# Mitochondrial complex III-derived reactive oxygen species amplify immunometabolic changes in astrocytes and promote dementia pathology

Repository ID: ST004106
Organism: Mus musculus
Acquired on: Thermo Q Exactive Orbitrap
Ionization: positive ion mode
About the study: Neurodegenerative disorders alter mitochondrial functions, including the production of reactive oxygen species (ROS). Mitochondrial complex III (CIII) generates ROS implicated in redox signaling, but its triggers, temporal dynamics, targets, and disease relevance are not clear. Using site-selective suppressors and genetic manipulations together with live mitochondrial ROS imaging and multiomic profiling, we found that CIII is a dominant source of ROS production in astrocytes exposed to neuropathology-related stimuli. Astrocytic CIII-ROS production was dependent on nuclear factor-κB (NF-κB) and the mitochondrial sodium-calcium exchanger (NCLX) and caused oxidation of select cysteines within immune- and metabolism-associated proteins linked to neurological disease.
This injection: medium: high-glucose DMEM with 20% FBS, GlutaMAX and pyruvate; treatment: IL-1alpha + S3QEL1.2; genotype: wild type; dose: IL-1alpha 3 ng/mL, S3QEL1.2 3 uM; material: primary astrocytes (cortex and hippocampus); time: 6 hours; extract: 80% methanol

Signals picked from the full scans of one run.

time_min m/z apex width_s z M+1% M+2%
11.68 129.066 8.1e4 62 - - -
11.68 318.202 7.8e4 12 - - -
11.68 216.035 5.7e4 12 - - -
11.68 311.983 5.6e4 11 - - -
11.68 248.169 4.8e4 59 - - -
11.68 193.982 4.5e4 10 - - -
11.68 318.047 4.5e4 7 - - -
11.68 91.058 4.4e4 27 - - -
11.68 421.111 4.0e4 7 - - -
11.68 161.117 3.9e4 19 - - -
11.68 876.880 3.6e4 12 - - -
11.70 116.034 4.8e5 12 - - -
11.70 156.964 1.6e5 11 - - -
11.70 74.024 1.5e5 16 - - -
11.70 291.129 1.0e5 13 - - -
11.70 241.079 6.9e4 10 - - -
11.70 498.219 6.6e4 13 - - -
11.70 135.042 5.6e4 10 - - -
11.70 233.076 5.5e4 12 - - -
11.70 151.086 4.8e4 18 - - -
11.70 185.165 4.6e4 32 - - -
11.70 328.124 4.3e4 9 - - -
11.70 119.083 4.0e4 16 - - -
11.70 463.131 3.4e4 9 - - -
11.72 157.061 3.7e5 12 - - -
11.72 324.045 1.9e5 12 - - -
11.72 289.051 8.5e4 7 - - -
11.72 263.123 6.2e4 11 - - -
11.72 262.151 4.8e4 12 - - -
11.72 197.990 4.5e4 7 - - -
11.72 172.096 4.0e4 10 - - -
11.72 126.091 3.1e4 10 - - -
11.74 219.097 4.5e5 12 1 11 -
11.74 204.086 4.3e5 12 1 15 -
11.74 311.033 6.7e4 9 - - -
11.74 431.008 4.9e4 6 - - -
11.74 256.092 4.7e4 11 - - -
11.74 790.557 3.6e4 10 - - -
11.74 140.082 3.1e4 5 - - -
11.76 204.134 2.4e5 19 - - -
11.76 212.053 1.2e5 13 - - -
11.76 314.074 1.2e5 13 - - -
11.76 277.115 6.8e4 11 - - -
11.76 272.088 6.7e4 29 - - -
11.76 118.082 6.1e4 19 - - -
11.76 285.069 5.7e4 12 - - -
11.76 147.070 4.8e4 17 - - -
11.78 408.089 3.0e5 10 - - -
11.78 336.077 9.2e4 11 - - -
11.78 422.105 9.0e4 11 - - -
11.78 436.121 8.6e4 10 - - -
11.78 241.031 8.0e4 17 - - -
11.78 247.128 7.2e4 11 - - -
11.78 255.097 5.2e4 39 - - -
11.78 480.100 5.1e4 7 - - -
11.78 263.087 4.6e4 11 - - -
11.78 338.060 4.1e4 7 - - -
11.78 375.011 3.8e4 9 - - -
11.78 241.154 3.7e4 28 - - -
11.78 243.037 3.6e4 6 - - -
11.78 522.202 3.4e4 11 - - -
11.80 319.016 1.3e5 10 - - -
11.80 571.079 9.8e4 7 - - -
11.80 113.000 7.7e4 12 - - -
11.80 268.092 7.2e4 11 - - -
11.80 217.014 5.2e4 6 - - -
11.80 147.082 5.1e4 26 - - -
11.80 125.107 4.5e4 365 - - -
11.80 94.052 4.2e4 112 - - -
11.80 353.029 4.1e4 9 - - -
11.80 81.017 3.6e4 10 - - -
11.80 221.025 3.3e4 7 - - -
11.82 227.064 2.4e5 11 - - -
11.82 188.055 2.2e5 12 - - -
11.82 206.152 1.9e5 33 2 39 -
11.82 142.050 1.5e5 15 - - -
11.82 307.101 3.6e4 11 - - -
11.82 154.026 3.6e4 7 - - -
11.84 103.086 3.1e5 68 - - -
11.84 215.017 2.3e5 12 - - -
11.84 438.100 1.3e5 9 - - -
11.84 134.056 1.1e5 13 - - -
11.84 139.011 8.6e4 13 - - -
11.84 208.019 8.0e4 11 - - -
11.84 156.083 7.5e4 27 - - -
11.84 190.082 5.7e4 11 - - -
11.84 82.048 4.2e4 177 - - -
11.84 160.097 3.9e4 28 - - -
11.84 125.090 3.5e4 35 - - -
11.84 149.023 3.4e4 16 - - -
11.86 384.114 4.0e5 12 1 14 -
11.86 366.087 5.9e4 12 - - -
11.86 218.124 5.9e4 16 - - -
11.86 304.087 5.7e4 13 - - -
11.86 153.066 5.2e4 362 - - -
11.86 527.158 4.6e4 16 - - -
11.86 281.029 3.8e4 8 - - -
11.86 129.102 3.8e4 28 - - -
11.86 202.071 3.7e4 7 - - -
11.86 460.034 3.6e4 5 - - -
